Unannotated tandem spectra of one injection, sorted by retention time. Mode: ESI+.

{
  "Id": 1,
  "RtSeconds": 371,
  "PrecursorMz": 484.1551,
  "peakList": [[213.0563, 8], [227.0697, 9], [229.0482, 10], [229.0848, 32], [242.7393, 8], [243.1042, 12], [245.1246, 11], [259.0654, 9], [259.0974, 100], [260.1009, 11], [265.0807, 10], [283.0917, 13], [285.0460, 8], [369.0980, 8], [370.0883, 9], [378.1094, 10], [379.1143, 13], [388.1326, 12]]
}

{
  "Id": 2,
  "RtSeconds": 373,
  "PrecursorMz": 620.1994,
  "peakList": [[184.9774, 29], [229.0847, 65], [289.0002, 33], [290.0811, 33], [291.9274, 44], [309.0416, 35], [315.0560, 52], [331.0479, 40], [361.2332, 34], [364.1824, 30], [371.0393, 33], [377.1232, 41], [386.1119, 100], [387.0331, 32], [390.9644, 40], [394.1241, 33], [455.1128, 34], [552.1527, 35]]
}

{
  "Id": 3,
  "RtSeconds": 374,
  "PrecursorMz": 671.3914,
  "peakList": [[81.0307, 22], [125.0582, 30], [221.0749, 9], [243.1783, 13], [292.1835, 10], [298.9517, 9], [309.0201, 9], [345.2421, 100], [346.2484, 42], [349.1430, 77], [350.1409, 33], [396.0717, 10], [397.1829, 10], [426.2487, 10], [428.8091, 9], [445.0470, 10], [448.7113, 9], [613.4808, 11]]
}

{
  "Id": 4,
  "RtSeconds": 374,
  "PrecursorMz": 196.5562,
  "peakList": [[134.0175, 23], [143.0236, 57], [151.1133, 14], [152.0290, 80], [154.0255, 16], [157.0627, 16], [161.0372, 100], [165.0289, 13], [170.0404, 96], [171.0437, 13], [179.0484, 29], [181.1788, 14], [183.0531, 18], [183.0813, 32], [184.0503, 14], [185.0542, 20], [191.0568, 18], [193.0556, 50]]
}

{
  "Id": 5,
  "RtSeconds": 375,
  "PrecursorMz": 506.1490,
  "peakList": [[185.0614, 3], [229.0921, 6], [244.0706, 5], [251.0698, 34], [252.0713, 7], [259.0976, 14], [260.0953, 3], [261.1115, 3], [261.1840, 4], [265.0846, 30], [267.0923, 4], [269.0771, 7], [281.0782, 100], [282.0803, 5], [299.0936, 6], [371.1165, 3], [392.1172, 3], [453.1350, 3]]
}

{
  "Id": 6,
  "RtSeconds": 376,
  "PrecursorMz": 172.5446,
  "peakList": [[84.9597, 38], [88.0125, 16], [98.9751, 11], [115.0153, 12], [132.0033, 97], [135.1194, 14], [139.0203, 12], [147.0388, 13], [149.9386, 13], [150.0135, 100], [152.0288, 14], [154.0583, 7], [157.0843, 11], [161.0371, 59], [167.9945, 11], [168.0606, 13], [169.1849, 11], [170.0394, 30]]
}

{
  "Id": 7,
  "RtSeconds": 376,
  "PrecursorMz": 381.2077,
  "peakList": [[214.0596, 16], [215.0358, 18], [217.0535, 16], [229.0903, 21], [237.1249, 21], [247.0919, 14], [248.9782, 13], [259.0621, 13], [266.0688, 42], [266.2737, 13], [269.0831, 20], [271.0939, 29], [275.0784, 31], [298.0574, 15], [313.1444, 100], [313.1855, 13], [371.1063, 82], [381.2040, 15]]
}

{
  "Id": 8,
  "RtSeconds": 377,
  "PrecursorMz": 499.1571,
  "peakList": [[147.0535, 12], [196.0759, 12], [217.0512, 14], [227.0677, 19], [229.0524, 19], [229.0856, 18], [248.0509, 13], [252.0639, 13], [257.0899, 12], [257.1963, 12], [259.0970, 100], [260.1010, 31], [278.0700, 14], [370.1070, 13], [371.1089, 23], [386.1140, 21], [393.1238, 17], [394.1280, 29]]
}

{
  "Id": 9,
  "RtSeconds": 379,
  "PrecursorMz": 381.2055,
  "peakList": [[155.0879, 9], [201.0502, 7], [215.0341, 7], [219.0503, 6], [229.0854, 9], [257.0775, 9], [258.0849, 10], [266.0681, 9], [271.1125, 8], [275.0748, 20], [279.1050, 8], [289.0388, 7], [303.0578, 9], [313.1434, 100], [314.1411, 6], [343.0462, 8], [362.1165, 10], [371.1038, 37]]
}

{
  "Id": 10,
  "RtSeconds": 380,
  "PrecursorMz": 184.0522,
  "peakList": [[123.0837, 25], [141.8383, 21], [141.9606, 26], [142.9759, 23], [152.0282, 15], [156.0391, 19], [159.9696, 27], [160.0180, 17], [161.0363, 83], [164.0459, 21], [168.0378, 18], [170.0431, 100], [171.0807, 15], [173.0441, 16], [178.0534, 16], [179.0444, 49], [180.0147, 15], [184.0491, 17]]
}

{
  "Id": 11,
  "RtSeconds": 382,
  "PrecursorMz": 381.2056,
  "peakList": [[84.9630, 19], [159.0396, 18], [201.0507, 19], [217.0527, 18], [229.0850, 42], [243.1066, 23], [248.7424, 15], [257.0782, 28], [259.1013, 18], [266.0635, 45], [267.0218, 16], [270.1286, 27], [271.0939, 20], [275.0730, 27], [313.1439, 100], [314.1500, 21], [362.0986, 18], [371.1007, 82]]
}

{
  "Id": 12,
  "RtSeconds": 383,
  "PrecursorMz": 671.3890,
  "peakList": [[81.0317, 10], [81.0401, 10], [125.0575, 18], [154.0475, 9], [198.0612, 10], [243.1706, 31], [304.0002, 10], [339.0903, 10], [344.2400, 10], [345.2367, 37], [346.2520, 25], [347.2530, 11], [348.9922, 11], [349.1429, 100], [372.0977, 10], [414.2292, 13], [554.5564, 9], [669.2338, 9]]
}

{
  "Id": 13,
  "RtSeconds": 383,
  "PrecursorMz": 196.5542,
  "peakList": [[136.0115, 7], [147.0359, 9], [150.0222, 16], [152.0315, 57], [157.0575, 7], [161.0363, 100], [161.1432, 9], [169.0656, 17], [170.0411, 67], [171.0404, 8], [175.0497, 8], [176.2118, 9], [178.9960, 10], [179.0452, 45], [182.0517, 11], [183.0813, 13], [185.0591, 14], [193.0566, 14]]
}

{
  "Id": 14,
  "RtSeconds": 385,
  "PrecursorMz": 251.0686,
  "peakList": [[81.0335, 3], [87.8761, 5], [124.0369, 3], [134.1022, 3], [159.0344, 3], [186.0408, 2], [193.0849, 4], [193.1909, 3], [195.0629, 3], [206.0460, 4], [229.0886, 4], [251.0691, 100]]
}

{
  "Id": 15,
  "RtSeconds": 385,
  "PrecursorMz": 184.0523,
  "peakList": [[89.9617, 19], [100.9904, 17], [123.0423, 19], [130.9652, 28], [134.0200, 19], [137.0943, 18], [141.9572, 29], [152.0273, 18], [152.0598, 25], [155.0738, 15], [156.1364, 15], [161.0350, 18], [170.0421, 100], [172.0441, 26], [173.0572, 24], [179.0458, 31], [179.1054, 18], [182.0502, 78]]
}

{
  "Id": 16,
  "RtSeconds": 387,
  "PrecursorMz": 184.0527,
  "peakList": [[84.9583, 25], [128.0702, 28], [140.9679, 23], [141.9611, 43], [143.0294, 22], [149.1307, 23], [152.0314, 33], [153.0676, 22], [155.0833, 22], [156.1391, 24], [159.9680, 36], [161.0377, 98], [170.0439, 83], [171.0667, 27], [173.0466, 42], [179.0376, 31], [181.0322, 25], [182.0488, 100]]
}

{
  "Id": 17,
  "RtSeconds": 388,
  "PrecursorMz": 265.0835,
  "peakList": [[101.0586, 7], [136.9326, 7], [149.0234, 10], [169.0240, 9], [177.0460, 7], [180.0683, 11], [186.2208, 8], [193.0834, 9], [195.0554, 12], [197.0632, 7], [200.0639, 8], [218.0663, 12], [229.0873, 15], [242.0680, 11], [244.0750, 9], [251.1127, 7], [261.7969, 8], [265.0871, 100]]
}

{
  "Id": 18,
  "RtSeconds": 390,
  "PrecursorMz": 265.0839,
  "peakList": [[117.0545, 10], [159.0347, 17], [174.9905, 5], [177.0472, 10], [195.0518, 7], [200.9384, 5], [201.0777, 5], [209.0732, 8], [214.9734, 5], [218.0649, 11], [224.0206, 6], [227.0747, 5], [231.0918, 6], [231.1769, 5], [236.7858, 5], [241.0369, 5], [257.0581, 5], [265.0816, 100]]
}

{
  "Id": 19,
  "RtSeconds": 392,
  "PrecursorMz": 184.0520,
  "peakList": [[84.9519, 22], [88.9337, 19], [97.9686, 25], [109.0656, 32], [113.9658, 38], [116.9706, 23], [121.0988, 25], [128.0612, 24], [142.9989, 18], [152.0192, 21], [154.0739, 25], [157.0777, 16], [161.0369, 100], [163.1160, 18], [170.0398, 31], [177.9532, 25], [179.0457, 49], [182.0486, 46]]
}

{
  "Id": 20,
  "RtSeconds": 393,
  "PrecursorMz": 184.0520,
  "peakList": [[84.9616, 16], [88.9303, 16], [89.9344, 16], [89.9672, 21], [124.0343, 18], [133.0227, 23], [134.0207, 21], [151.0432, 20], [156.1379, 18], [159.9692, 21], [161.0348, 100], [162.0371, 16], [165.0971, 36], [168.0536, 28], [170.0397, 62], [170.1787, 22], [179.0429, 17], [182.0521, 69]]
}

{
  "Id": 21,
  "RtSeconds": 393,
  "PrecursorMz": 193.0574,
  "peakList": [[111.0766, 26], [123.1081, 29], [133.0125, 28], [135.0431, 81], [143.0277, 48], [150.0125, 40], [152.0314, 100], [160.0516, 40], [160.9628, 28], [161.0350, 75], [170.0395, 82], [174.0640, 28], [178.0624, 34], [180.1089, 28], [182.0337, 31], [185.0604, 31], [187.0633, 51], [191.0579, 28]]
}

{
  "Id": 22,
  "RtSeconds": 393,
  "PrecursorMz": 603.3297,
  "peakList": [[81.0315, 41], [125.0598, 16], [183.1005, 9], [203.1810, 12], [219.0581, 7], [243.1697, 31], [244.1684, 11], [343.2283, 8], [345.2386, 100], [346.2095, 8], [346.2388, 22], [346.2705, 7], [349.1411, 60], [350.1434, 8], [369.0331, 7], [378.1234, 14], [386.1171, 12], [491.1470, 7]]
}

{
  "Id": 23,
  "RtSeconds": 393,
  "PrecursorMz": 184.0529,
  "peakList": [[109.1051, 24], [123.0450, 23], [124.0845, 22], [141.9584, 27], [142.0514, 24], [143.0219, 57], [152.0322, 37], [159.9684, 94], [160.0437, 24], [160.1747, 23], [161.0089, 24], [161.0386, 62], [165.0701, 21], [169.0509, 22], [170.0410, 55], [178.0568, 100], [181.9299, 20], [182.0526, 62]]
}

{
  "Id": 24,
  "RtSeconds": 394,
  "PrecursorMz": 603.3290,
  "peakList": [[81.0307, 17], [125.0546, 10], [163.1458, 9], [183.0970, 8], [211.0628, 7], [221.0316, 9], [243.1732, 28], [244.1720, 9], [274.0880, 11], [281.0783, 20], [290.0770, 7], [345.2424, 100], [346.2441, 20], [349.0626, 8], [349.1385, 60], [350.1469, 21], [379.0899, 7], [386.1038, 11]]
}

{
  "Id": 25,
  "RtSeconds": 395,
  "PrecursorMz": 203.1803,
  "peakList": [[85.0269, 24], [106.0297, 17], [109.1051, 21], [133.0368, 16], [141.0270, 15], [147.1180, 29], [157.0087, 19], [159.0395, 16], [160.0147, 14], [160.0436, 29], [167.0242, 19], [174.1444, 19], [177.0466, 15], [178.0561, 100], [186.0551, 28], [192.0338, 24], [201.0730, 18], [203.1838, 65]]
}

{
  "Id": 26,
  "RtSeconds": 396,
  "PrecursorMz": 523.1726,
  "peakList": [[123.0796, 5], [242.9740, 3], [265.0832, 100], [266.0883, 22], [267.0983, 24], [281.0787, 51], [282.0924, 4], [283.0923, 5], [293.1703, 4], [299.0893, 20], [300.0815, 6], [315.1101, 6], [346.9028, 4], [365.1313, 4], [371.1003, 5], [386.1119, 6], [409.1834, 4], [411.1454, 4]]
}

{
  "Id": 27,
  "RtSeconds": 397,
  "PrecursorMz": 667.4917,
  "peakList": [[99.0430, 7], [125.0561, 20], [147.1200, 7], [243.1722, 10], [259.1011, 11], [265.0757, 7], [273.0748, 8], [275.0726, 7], [340.1346, 10], [345.1977, 18], [345.2426, 100], [346.2499, 19], [349.1402, 27], [406.1105, 7], [425.1620, 7], [429.0366, 7], [435.1310, 15], [561.2458, 7]]
}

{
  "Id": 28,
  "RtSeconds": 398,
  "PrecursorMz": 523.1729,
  "peakList": [[84.0947, 4], [207.1012, 4], [215.0755, 5], [265.0838, 100], [266.0872, 11], [267.0959, 24], [281.0789, 69], [282.0769, 5], [285.1072, 4], [295.1487, 4], [297.0539, 4], [299.0886, 6], [354.9092, 4], [371.1044, 7], [387.1118, 6], [411.1302, 4], [506.1945, 4], [521.1317, 5]]
}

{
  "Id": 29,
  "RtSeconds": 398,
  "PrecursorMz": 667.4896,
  "peakList": [[125.0565, 24], [163.1481, 11], [183.1011, 10], [195.1019, 8], [243.1709, 20], [244.1776, 9], [285.1106, 8], [304.0508, 8], [343.2448, 10], [345.2394, 100], [346.2486, 25], [349.0603, 9], [349.1437, 53], [350.1469, 17], [386.1118, 8], [401.1140, 13], [425.2330, 9], [437.2025, 12]]
}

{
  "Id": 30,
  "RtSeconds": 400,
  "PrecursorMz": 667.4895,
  "peakList": [[194.9675, 15], [203.1823, 17], [229.0808, 10], [243.1706, 60], [255.1277, 12], [280.9626, 10], [301.0743, 10], [338.2530, 10], [345.2012, 12], [345.2404, 100], [345.8955, 13], [346.2479, 32], [349.1392, 55], [369.0624, 10], [436.1666, 9], [437.2007, 11], [468.8376, 9], [473.7208, 9]]
}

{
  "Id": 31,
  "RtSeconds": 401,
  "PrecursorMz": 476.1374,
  "peakList": [[122.9250, 2], [152.0312, 2], [209.0519, 3], [225.0229, 3], [229.0871, 14], [243.0635, 2], [245.1210, 5], [246.1080, 3], [251.0673, 100], [252.0763, 11], [257.0732, 3], [266.0640, 3], [267.0285, 3], [269.0813, 28], [270.0821, 3], [371.1080, 16], [380.1221, 3], [439.0657, 2]]
}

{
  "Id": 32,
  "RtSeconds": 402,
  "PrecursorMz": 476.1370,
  "peakList": [[187.0354, 3], [213.0539, 3], [217.1216, 3], [229.0863, 16], [230.0919, 5], [243.1282, 3], [245.1183, 5], [246.1212, 4], [248.0588, 3], [251.0677, 100], [252.0710, 10], [253.0152, 3], [266.7383, 2], [269.0838, 25], [275.0737, 4], [276.0772, 3], [371.1060, 10], [380.1075, 5]]
}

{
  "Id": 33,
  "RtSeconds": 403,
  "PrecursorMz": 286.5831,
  "peakList": [[139.0392, 10], [172.9881, 10], [176.0121, 11], [187.0339, 12], [198.0576, 9], [211.0707, 10], [214.0699, 9], [227.0874, 12], [229.0873, 58], [230.0899, 14], [242.0519, 13], [248.0503, 11], [257.0700, 18], [263.0468, 10], [266.0686, 36], [275.0740, 100], [283.0897, 19], [285.0424, 16]]
}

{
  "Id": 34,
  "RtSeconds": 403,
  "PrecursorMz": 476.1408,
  "peakList": [[229.0843, 12], [230.0885, 3], [242.0844, 2], [245.0787, 2], [251.0680, 100], [252.0700, 4], [257.0605, 3], [266.0676, 3], [269.0807, 24], [364.1249, 2], [365.1105, 2], [371.1040, 3], [383.1158, 2], [408.1991, 2]]
}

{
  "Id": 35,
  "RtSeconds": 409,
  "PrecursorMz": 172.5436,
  "peakList": [[80.9921, 21], [84.9607, 21], [88.0121, 15], [95.0723, 20], [95.0889, 22], [106.0208, 18], [113.0943, 18], [114.9085, 19], [117.0629, 17], [132.0042, 100], [142.0108, 33], [145.0676, 18], [149.0361, 29], [150.0126, 100], [152.0313, 40], [153.9573, 17], [169.0201, 28], [170.0387, 26]]
}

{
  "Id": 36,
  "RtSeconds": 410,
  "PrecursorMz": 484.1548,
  "peakList": [[137.1004, 22], [185.0554, 16], [189.0553, 31], [214.0613, 20], [215.0686, 15], [217.0494, 19], [229.0805, 18], [243.1058, 20], [245.1022, 16], [251.0712, 48], [252.0721, 56], [255.1159, 21], [259.0948, 100], [283.1308, 18], [287.0418, 14], [370.1088, 17], [378.1158, 31], [379.1139, 27]]
}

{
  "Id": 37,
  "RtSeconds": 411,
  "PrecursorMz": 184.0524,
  "peakList": [[89.9611, 40], [95.0495, 38], [134.0189, 49], [136.9501, 41], [143.0226, 40], [143.9614, 49], [152.0348, 44], [155.9754, 36], [158.0769, 47], [159.9706, 41], [161.0223, 45], [161.0814, 47], [162.0163, 56], [163.0549, 57], [170.0414, 38], [173.0472, 67], [178.0489, 40], [182.0499, 100]]
}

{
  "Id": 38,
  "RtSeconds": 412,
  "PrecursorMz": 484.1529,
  "peakList": [[105.0698, 17], [152.0350, 14], [163.1108, 14], [188.0409, 17], [189.0541, 28], [229.0511, 30], [229.0862, 45], [243.0993, 25], [251.0692, 22], [253.0756, 14], [259.0992, 100], [265.0889, 15], [289.0917, 13], [300.0589, 13], [363.0845, 13], [369.1078, 17], [371.1015, 23], [379.1190, 28]]
}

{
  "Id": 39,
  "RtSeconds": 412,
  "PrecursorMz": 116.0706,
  "peakList": [[116.0054, 14], [116.0698, 100]]
}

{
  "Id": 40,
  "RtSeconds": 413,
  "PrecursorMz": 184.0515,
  "peakList": [[84.0876, 33], [97.9714, 36], [125.9846, 32], [141.9617, 52], [152.0299, 94], [157.0692, 57], [158.0713, 33], [159.9681, 38], [160.0408, 50], [161.0378, 82], [161.0994, 62], [168.0568, 40], [170.0398, 37], [171.0263, 34], [177.0462, 31], [178.0557, 78], [182.0493, 100], [184.0546, 51]]
}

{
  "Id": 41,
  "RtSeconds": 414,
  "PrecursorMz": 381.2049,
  "peakList": [[105.0178, 12], [215.0745, 13], [229.0850, 15], [230.0924, 10], [244.9417, 10], [251.0734, 22], [257.0786, 43], [271.0989, 34], [285.0896, 14], [303.0601, 12], [313.1057, 12], [313.1443, 100], [314.1404, 12], [322.0810, 11], [362.1030, 13], [371.1015, 60], [372.1045, 13], [379.0648, 20]]
}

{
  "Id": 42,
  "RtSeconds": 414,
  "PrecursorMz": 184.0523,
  "peakList": [[84.9577, 46], [95.0508, 26], [111.1085, 24], [125.0056, 31], [128.0627, 30], [129.0683, 40], [132.9743, 28], [141.9830, 24], [142.9355, 30], [161.0346, 100], [162.0064, 47], [165.0645, 24], [170.0414, 76], [178.0646, 39], [179.0001, 26], [179.0447, 60], [181.0149, 38], [182.0492, 79]]
}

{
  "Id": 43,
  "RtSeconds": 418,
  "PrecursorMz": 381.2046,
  "peakList": [[181.0829, 12], [191.0661, 15], [203.0351, 26], [215.0318, 17], [225.9898, 13], [229.0506, 18], [229.0882, 14], [230.0888, 23], [257.0762, 40], [266.0742, 27], [275.0342, 13], [275.0790, 37], [292.0974, 12], [313.1435, 100], [314.1502, 50], [321.0194, 20], [362.1031, 13], [371.1024, 37]]
}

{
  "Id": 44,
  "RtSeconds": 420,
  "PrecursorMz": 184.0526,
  "peakList": [[84.9607, 19], [114.9693, 15], [125.0594, 16], [140.0040, 14], [141.9617, 18], [142.0511, 23], [152.0328, 45], [159.9785, 17], [160.0412, 21], [161.0370, 100], [165.0848, 20], [166.1630, 15], [169.0504, 33], [170.0445, 65], [173.0461, 16], [178.0537, 15], [182.0530, 75], [184.0541, 16]]
}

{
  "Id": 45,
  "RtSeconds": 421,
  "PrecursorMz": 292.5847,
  "peakList": [[90.9772, 4], [125.1023, 4], [211.0719, 3], [216.9843, 3], [217.0577, 4], [219.2054, 4], [226.0776, 7], [251.0700, 100], [252.0696, 11], [266.0690, 4], [268.0714, 4], [269.0796, 22], [272.2442, 3], [273.0682, 4], [277.0717, 7], [280.0857, 4], [281.0719, 4], [290.0848, 4]]
}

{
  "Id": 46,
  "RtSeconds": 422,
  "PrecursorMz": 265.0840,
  "peakList": [[108.9445, 8], [110.0107, 8], [134.0622, 11], [148.9877, 7], [153.0929, 10], [174.0290, 7], [177.0438, 7], [177.0899, 7], [189.0547, 6], [195.0596, 10], [209.0345, 7], [227.1151, 9], [229.0821, 6], [236.9713, 6], [241.0951, 9], [244.1201, 12], [263.1996, 11], [265.0826, 100]]
}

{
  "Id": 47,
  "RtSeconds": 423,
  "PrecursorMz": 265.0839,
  "peakList": [[85.0667, 9], [102.0611, 6], [107.0868, 11], [113.0600, 5], [121.0300, 7], [123.0781, 6], [132.0568, 10], [135.1033, 8], [161.0899, 8], [182.0472, 7], [192.0963, 9], [194.1291, 6], [200.0531, 9], [214.0557, 7], [257.0700, 10], [263.1579, 9], [263.2397, 8], [265.0856, 100]]
}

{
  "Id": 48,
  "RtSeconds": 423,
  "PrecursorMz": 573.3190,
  "peakList": [[81.0311, 14], [125.0564, 29], [183.0972, 13], [243.1728, 44], [244.1678, 11], [251.0708, 7], [267.0339, 8], [271.0921, 10], [313.0386, 7], [327.1628, 10], [343.1099, 6], [343.1952, 7], [345.2382, 100], [346.1387, 6], [346.2448, 31], [349.1399, 74], [362.0604, 7], [447.1777, 6]]
}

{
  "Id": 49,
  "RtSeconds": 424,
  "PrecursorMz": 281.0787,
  "peakList": [[123.1161, 8], [136.1214, 7], [168.0358, 10], [182.0706, 7], [192.0349, 11], [198.0636, 10], [223.1065, 7], [230.0923, 8], [237.1568, 8], [241.2710, 8], [248.9047, 7], [249.0278, 9], [249.9060, 11], [253.0924, 10], [267.0833, 10], [277.0920, 8], [279.1126, 7], [281.0761, 100]]
}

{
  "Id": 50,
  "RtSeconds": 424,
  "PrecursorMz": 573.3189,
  "peakList": [[81.0308, 17], [121.1044, 4], [125.0546, 16], [183.1032, 8], [227.0859, 5], [229.0807, 7], [243.1695, 34], [244.1737, 10], [251.0678, 7], [265.0785, 5], [318.9944, 6], [331.0504, 8], [331.2321, 5], [345.2409, 100], [346.2448, 21], [347.2467, 7], [349.1388, 45], [361.0632, 6]]
}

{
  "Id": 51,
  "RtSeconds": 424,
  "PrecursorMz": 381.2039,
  "peakList": [[120.0042, 26], [137.1399, 20], [143.0285, 20], [191.0048, 22], [209.0128, 20], [229.0874, 57], [248.9791, 22], [257.0774, 75], [258.0849, 26], [266.0676, 44], [271.0933, 31], [274.7762, 26], [313.1454, 100], [331.0934, 23], [370.1166, 22], [371.1072, 61], [373.1125, 20], [381.2092, 57]]
}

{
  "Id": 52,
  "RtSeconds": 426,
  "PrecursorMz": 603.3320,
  "peakList": [[81.0312, 40], [125.0562, 16], [212.1131, 6], [213.0526, 6], [243.1741, 30], [244.1760, 8], [261.1882, 6], [281.0763, 15], [343.2243, 8], [345.2405, 100], [346.2436, 23], [349.1396, 56], [362.0534, 6], [362.1179, 8], [406.0997, 6], [456.0933, 6], [491.1422, 11], [492.1485, 6]]
}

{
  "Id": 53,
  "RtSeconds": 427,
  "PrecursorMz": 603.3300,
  "peakList": [[81.0308, 30], [125.0556, 21], [143.0665, 6], [243.1714, 33], [279.1168, 6], [280.1350, 7], [281.0835, 10], [282.0850, 6], [303.0514, 6], [345.2407, 100], [346.2471, 15], [349.1427, 61], [350.1435, 6], [356.9935, 5], [369.1077, 6], [382.0592, 5], [386.1158, 5], [491.6553, 6]]
}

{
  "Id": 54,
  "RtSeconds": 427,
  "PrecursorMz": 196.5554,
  "peakList": [[133.0449, 16], [134.0221, 23], [143.0245, 39], [151.8443, 15], [152.0323, 90], [152.0808, 13], [155.0833, 25], [161.0358, 34], [166.0022, 12], [168.9952, 13], [170.0403, 100], [172.0402, 15], [173.0436, 13], [184.0528, 16], [185.0570, 22], [186.9203, 13], [191.0568, 26], [193.0606, 30]]
}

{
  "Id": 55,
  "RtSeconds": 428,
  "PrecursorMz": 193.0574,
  "peakList": [[98.9849, 13], [128.0616, 25], [134.0195, 13], [143.0249, 16], [147.0373, 13], [152.0325, 43], [161.0350, 100], [170.0425, 61], [171.0376, 15], [175.0390, 13], [176.0484, 22], [179.0429, 58], [181.0592, 18], [182.0541, 51], [184.0548, 17], [187.0026, 13], [189.0617, 17], [193.0572, 24]]
}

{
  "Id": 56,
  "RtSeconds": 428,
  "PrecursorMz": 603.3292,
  "peakList": [[81.0314, 32], [124.9812, 7], [125.0580, 23], [183.0996, 8], [243.1734, 16], [257.0590, 10], [261.9218, 8], [272.0635, 12], [281.0796, 18], [282.0819, 15], [338.0195, 9], [345.2400, 100], [346.1749, 8], [346.2450, 32], [347.2472, 14], [349.1408, 58], [350.1518, 9], [369.1080, 9]]
}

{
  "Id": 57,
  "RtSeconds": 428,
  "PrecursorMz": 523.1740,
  "peakList": [[106.0739, 4], [176.1482, 4], [213.0543, 4], [223.9046, 4], [265.0841, 100], [266.0861, 13], [267.1004, 29], [281.0498, 6], [281.0810, 59], [293.2059, 4], [299.0831, 8], [299.1784, 4], [306.1090, 6], [339.0815, 4], [349.8717, 5], [407.1407, 4], [419.9754, 7], [454.8635, 6]]
}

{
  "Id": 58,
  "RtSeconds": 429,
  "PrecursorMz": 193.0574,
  "peakList": [[98.9845, 20], [105.0690, 17], [128.0608, 20], [132.0336, 17], [135.0423, 26], [151.0392, 22], [151.0642, 17], [152.0344, 27], [157.0648, 18], [159.0466, 23], [161.0353, 100], [164.0295, 23], [169.0537, 43], [170.0392, 82], [177.0388, 30], [178.0254, 19], [179.0484, 34], [190.0688, 19]]
}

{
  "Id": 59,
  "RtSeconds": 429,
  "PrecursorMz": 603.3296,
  "peakList": [[81.0307, 13], [119.0856, 6], [125.0570, 38], [143.0687, 9], [224.9376, 6], [229.0891, 17], [241.0078, 6], [243.0358, 8], [243.1730, 20], [244.1733, 10], [281.0736, 20], [332.0564, 8], [345.2404, 100], [346.2416, 18], [349.1411, 74], [350.1410, 13], [491.1523, 9], [579.1078, 7]]
}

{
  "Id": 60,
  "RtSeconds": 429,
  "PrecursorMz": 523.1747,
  "peakList": [[123.0071, 5], [144.0630, 6], [168.0560, 6], [168.9653, 5], [229.0258, 6], [229.0874, 9], [235.9467, 6], [240.0795, 6], [263.1978, 9], [265.0859, 100], [266.0899, 17], [267.0900, 10], [281.0777, 57], [299.0848, 13], [405.1162, 6], [416.1255, 10], [479.0473, 6], [521.2693, 5]]
}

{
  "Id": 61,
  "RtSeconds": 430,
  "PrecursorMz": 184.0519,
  "peakList": [[113.9630, 15], [122.0184, 16], [128.9629, 15], [129.0088, 17], [131.9713, 14], [134.0186, 18], [139.1095, 14], [143.0268, 30], [152.0288, 52], [153.0201, 16], [155.0837, 52], [159.9697, 48], [166.1236, 14], [170.0414, 100], [175.0513, 15], [179.0425, 20], [179.1698, 19], [182.0443, 16]]
}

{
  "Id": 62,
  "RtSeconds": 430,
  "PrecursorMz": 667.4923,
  "peakList": [[125.0576, 26], [163.1505, 8], [183.0995, 10], [243.0824, 9], [243.1736, 32], [259.1049, 8], [260.1580, 8], [267.0302, 9], [294.1125, 8], [315.0541, 7], [345.2384, 100], [346.2425, 29], [349.1411, 23], [350.1480, 14], [353.0331, 9], [364.0647, 8], [414.0170, 8], [437.0890, 9]]
}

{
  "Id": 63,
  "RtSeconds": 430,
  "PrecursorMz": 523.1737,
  "peakList": [[165.0693, 3], [257.0594, 3], [265.0828, 100], [265.1279, 3], [266.0877, 12], [267.0994, 23], [268.1000, 5], [281.0791, 47], [282.0843, 5], [283.1031, 4], [299.0872, 8], [364.9981, 3], [371.1032, 6], [373.1259, 3], [379.0802, 4], [393.2383, 3], [489.9800, 3], [521.1321, 4]]
}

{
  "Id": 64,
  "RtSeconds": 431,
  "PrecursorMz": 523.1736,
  "peakList": [[229.0823, 4], [265.0845, 100], [266.0853, 18], [267.1003, 25], [280.1312, 7], [281.0795, 70], [281.3497, 4], [282.0879, 6], [285.1016, 7], [286.1301, 4], [290.0805, 4], [293.2106, 4], [297.1128, 4], [299.0912, 14], [327.7478, 4], [368.0666, 4], [390.1161, 6], [495.0569, 5]]
}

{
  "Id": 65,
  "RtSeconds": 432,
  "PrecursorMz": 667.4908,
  "peakList": [[81.0290, 12], [125.0565, 32], [147.1160, 13], [182.0722, 14], [195.0540, 13], [243.1743, 38], [264.0744, 13], [297.0364, 14], [321.0498, 12], [345.2414, 77], [346.2459, 36], [349.1415, 100], [368.0087, 15], [401.1111, 13], [435.6500, 12], [494.0067, 14], [532.0954, 15], [626.3574, 17]]
}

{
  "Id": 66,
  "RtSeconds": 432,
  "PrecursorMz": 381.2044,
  "peakList": [[107.0094, 11], [157.0127, 9], [175.0390, 19], [203.0398, 12], [213.0562, 13], [223.0357, 10], [229.0853, 14], [257.0810, 27], [258.0808, 11], [265.0941, 12], [266.0715, 29], [275.0632, 10], [297.1125, 16], [313.1447, 100], [314.1464, 16], [315.1498, 19], [371.1010, 39], [379.1779, 14]]
}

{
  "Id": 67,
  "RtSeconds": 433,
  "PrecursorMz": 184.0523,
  "peakList": [[88.9325, 14], [97.9683, 32], [101.9506, 14], [121.0279, 26], [128.0613, 13], [131.9734, 15], [133.9852, 15], [141.9831, 13], [143.0224, 21], [152.0597, 14], [152.1705, 19], [159.9727, 34], [161.0350, 100], [170.0425, 87], [177.9776, 13], [178.9789, 13], [179.0496, 24], [182.0506, 27]]
}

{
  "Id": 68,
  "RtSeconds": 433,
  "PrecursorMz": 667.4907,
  "peakList": [[81.0315, 22], [107.0888, 11], [125.0573, 14], [159.0381, 10], [173.9108, 9], [203.1794, 26], [211.0231, 10], [243.1736, 24], [259.0980, 13], [287.2082, 11], [303.0121, 11], [343.2292, 9], [345.2405, 100], [346.2407, 21], [349.1367, 57], [478.9148, 10], [486.0956, 9], [554.2545, 9]]
}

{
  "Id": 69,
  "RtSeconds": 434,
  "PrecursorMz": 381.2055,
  "peakList": [[134.9790, 10], [137.0584, 10], [160.0457, 15], [197.0121, 12], [211.0737, 18], [228.0357, 10], [252.7466, 12], [256.8777, 10], [257.0809, 31], [266.0778, 23], [266.2096, 10], [275.0888, 14], [303.0567, 13], [313.1433, 100], [314.1420, 20], [371.1104, 48], [375.2710, 12], [379.0790, 19]]
}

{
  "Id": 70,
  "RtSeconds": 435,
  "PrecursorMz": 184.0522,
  "peakList": [[97.9685, 100], [111.0753, 24], [113.9635, 73], [120.0212, 34], [124.0384, 35], [138.0889, 22], [155.0791, 26], [158.0157, 41], [159.9709, 24], [160.0477, 32], [161.0349, 33], [164.0394, 50], [168.0593, 24], [169.9271, 38], [170.0411, 66], [179.0461, 29], [182.0600, 43], [184.0530, 28]]
}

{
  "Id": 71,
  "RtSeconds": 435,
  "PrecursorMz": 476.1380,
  "peakList": [[215.0508, 5], [221.1977, 4], [229.0878, 17], [245.1192, 8], [251.0674, 100], [252.0257, 4], [252.0685, 4], [256.9948, 4], [257.0620, 5], [259.0761, 3], [266.0740, 5], [269.0815, 18], [282.0753, 3], [303.9793, 3], [363.1361, 4], [371.1057, 20], [402.8370, 3], [452.9873, 4]]
}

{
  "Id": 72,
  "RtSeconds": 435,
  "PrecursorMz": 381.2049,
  "peakList": [[85.0633, 9], [173.0594, 12], [189.7966, 10], [229.0886, 23], [235.0595, 10], [257.0812, 38], [266.0685, 23], [271.0404, 10], [275.0781, 18], [285.0461, 12], [304.0558, 16], [313.1472, 51], [314.1461, 14], [317.0714, 10], [371.1058, 100], [371.6542, 12], [379.0613, 11], [381.2070, 20]]
}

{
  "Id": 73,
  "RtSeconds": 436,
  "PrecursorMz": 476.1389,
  "peakList": [[129.0526, 3], [183.8089, 3], [223.0746, 4], [229.0869, 14], [245.1144, 5], [248.9781, 3], [249.0621, 3], [251.0660, 100], [252.0723, 10], [266.0694, 3], [269.0793, 19], [297.1344, 3], [298.0961, 3], [320.0402, 3], [339.7306, 3], [371.1027, 9], [372.0949, 4], [428.0372, 3]]
}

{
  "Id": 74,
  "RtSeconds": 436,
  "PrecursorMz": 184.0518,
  "peakList": [[84.9594, 71], [107.9516, 34], [128.0618, 60], [131.9699, 31], [134.0186, 36], [141.9583, 31], [142.0285, 34], [143.9952, 39], [152.0297, 30], [159.9704, 100], [161.0331, 56], [164.0362, 32], [169.0465, 51], [170.0410, 89], [172.0334, 41], [179.0475, 92], [179.9832, 33], [182.0499, 81]]
}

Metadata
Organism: Citrus sinensis
Instrument: maXis 4G
Preparation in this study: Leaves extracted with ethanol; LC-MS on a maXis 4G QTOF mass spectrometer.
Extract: ethanol
Method: maXis 4G LC-MS
Material: leaf
Title: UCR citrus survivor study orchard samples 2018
